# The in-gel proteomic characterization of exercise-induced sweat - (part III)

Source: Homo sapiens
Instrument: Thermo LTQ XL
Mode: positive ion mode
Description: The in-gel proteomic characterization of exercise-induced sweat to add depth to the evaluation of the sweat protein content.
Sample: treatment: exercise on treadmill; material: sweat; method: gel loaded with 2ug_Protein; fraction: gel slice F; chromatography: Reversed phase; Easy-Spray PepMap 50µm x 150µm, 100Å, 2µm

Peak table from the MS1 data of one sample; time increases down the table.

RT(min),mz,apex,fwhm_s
44.28,366.177,5.8e4,28
44.28,789.897,5.3e4,51
44.28,677.319,5.0e4,20
44.28,1146.841,3.7e4,73
44.28,1016.539,3.5e4,81
44.28,1096.679,3.4e4,45
44.28,611.043,3.2e4,50
44.28,920.972,3.1e4,65
44.28,1121.570,2.7e4,89
44.38,1041.518,7.5e4,28
44.38,1219.521,7.4e4,29
44.38,847.410,7.0e4,28
44.38,1029.998,7.0e4,29
44.38,1178.757,6.9e4,43
44.38,950.434,6.3e4,28
44.38,1029.748,5.9e4,21
44.38,1352.666,4.0e4,28
44.62,902.864,3.7e4,138
44.75,1074.743,7.9e4,38
44.75,1073.740,5.2e4,38
44.75,1109.577,4.6e4,69
44.75,1107.171,2.5e4,105
44.87,1008.541,7.9e4,61
44.87,779.366,7.8e4,30
44.87,1035.556,7.3e4,22
44.87,914.676,6.2e4,38
44.87,1004.041,6.1e4,53
44.87,991.519,6.0e4,85
44.87,931.482,5.9e4,53
44.87,1067.818,5.8e4,29
44.87,1115.083,5.5e4,38
44.87,1068.068,5.4e4,29
44.87,923.312,5.1e4,177
44.87,1138.583,4.8e4,97
44.87,1001.248,4.8e4,77
44.87,1096.571,4.6e4,69
44.87,1144.242,4.3e4,38
44.87,919.976,3.6e4,45
44.87,1171.364,3.5e4,53
44.87,882.450,3.5e4,45
